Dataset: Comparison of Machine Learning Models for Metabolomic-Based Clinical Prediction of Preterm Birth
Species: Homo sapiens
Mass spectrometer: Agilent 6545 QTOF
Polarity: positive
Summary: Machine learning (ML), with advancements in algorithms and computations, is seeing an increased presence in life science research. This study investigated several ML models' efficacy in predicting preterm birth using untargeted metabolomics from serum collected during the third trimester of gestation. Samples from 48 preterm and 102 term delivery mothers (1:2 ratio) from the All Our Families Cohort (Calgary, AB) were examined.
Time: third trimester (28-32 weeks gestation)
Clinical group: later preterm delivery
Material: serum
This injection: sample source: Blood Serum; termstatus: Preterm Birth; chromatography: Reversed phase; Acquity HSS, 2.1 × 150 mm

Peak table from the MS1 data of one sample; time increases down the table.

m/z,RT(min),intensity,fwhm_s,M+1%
503.318,7.91,1.6e3,7,24
488.822,7.91,5.6e2,13,-
491.315,7.92,4.3e3,10,-
583.253,7.92,1.0e3,4,28
510.835,7.92,6.4e2,10,63
513.815,7.92,1.2e3,10,37
448.294,7.93,1.1e3,11,-
532.848,7.93,5.4e2,9,-
491.802,7.93,1.3e3,10,-
535.828,7.93,1.2e3,10,-
633.253,7.93,7.0e2,4,-
105.935,7.93,5.9e2,45,-
239.162,7.94,1.6e3,4,-
171.027,7.94,6.5e2,4,-
469.287,7.94,2.4e3,11,-
315.213,7.94,1.6e3,5,-
179.014,7.94,1.3e3,4,29
302.999,7.94,1.3e3,3,-
447.775,7.94,1.1e3,12,-
158.519,7.94,9.6e2,4,29
347.040,7.94,7.2e2,2,-
238.021,7.95,2.3e3,3,30
258.534,7.95,2.3e3,3,30
219.047,7.95,1.9e3,4,-
175.025,7.95,7.6e2,3,-
162.038,7.95,7.6e2,4,-
180.963,7.95,7.5e2,4,-
359.239,7.96,1.9e3,11,20
150.016,7.96,1.3e3,4,-
459.068,7.96,8.0e2,4,-
266.520,7.96,6.7e2,3,-
339.177,7.96,6.6e2,5,-
466.809,7.96,6.3e2,12,-
236.073,7.96,5.9e2,4,-
242.032,7.96,1.1e3,4,-
180.012,7.96,5.6e2,4,-
458.295,7.96,5.6e2,10,-
343.202,7.96,5.3e2,7,-
469.789,7.97,1.1e3,12,40
321.166,7.97,7.8e2,5,-
385.221,7.98,1.7e3,3,26
225.196,7.98,1.7e3,4,-
367.211,7.98,1.2e3,5,-
292.188,7.98,7.3e2,4,-
247.178,7.98,6.2e2,3,-
212.088,7.98,8.7e2,4,-
301.252,7.98,7.4e2,4,-
379.208,7.99,7.9e2,4,-
425.261,7.99,1.7e3,11,19
335.182,7.99,1.0e3,13,-
285.177,7.99,6.0e2,3,-
172.169,8.00,2.5e3,4,-
142.976,8.00,8.8e2,52,-
273.145,8.01,1.5e3,5,-
425.762,8.02,8.5e2,10,-
403.749,8.03,6.1e2,11,-
249.146,8.03,2.7e3,10,-
251.162,8.03,9.7e2,6,-
221.151,8.04,3.6e3,8,13
385.138,8.04,1.1e3,4,-
247.130,8.04,1.7e3,4,-
739.479,8.04,5.8e2,11,-
397.182,8.04,5.4e2,7,-
520.303,8.04,5.3e2,13,-
225.148,8.05,9.6e2,4,-
265.141,8.06,9.7e2,10,-
695.453,8.06,6.0e2,12,-
223.130,8.07,1.1e3,5,-
381.234,8.07,8.0e2,10,-
209.153,8.07,6.0e2,6,-
275.161,8.07,1.1e3,8,-
505.297,8.07,6.3e2,8,-
61.007,8.08,3.5e3,133,-
261.110,8.08,7.2e2,5,-
254.084,8.09,5.5e2,3,-
353.192,8.10,6.3e2,4,-
125.986,8.11,2.7e3,133,-
307.187,8.11,1.9e3,4,22
358.294,8.11,1.4e3,4,-
178.123,8.12,2.5e3,4,11
212.088,8.12,8.7e2,4,-
385.221,8.12,8.4e2,4,-
461.271,8.12,8.2e2,9,-
417.244,8.12,8.2e2,8,-
84.959,8.13,1.8e3,133,-
221.094,8.13,5.7e2,3,-
425.214,8.13,3.4e3,4,18
271.130,8.13,8.3e2,4,-
265.104,8.14,9.4e2,5,-
305.172,8.15,9.4e2,7,-
325.161,8.16,1.8e3,12,-
652.399,8.16,7.2e2,11,-
369.224,8.17,3.3e3,4,18
337.161,8.18,9.9e2,7,-
307.151,8.18,9.3e2,13,-
457.273,8.18,5.4e2,11,-
299.182,8.19,4.3e3,4,17
140.068,8.19,8.8e2,7,-
383.174,8.19,7.3e2,3,-
257.071,8.19,8.8e2,4,-
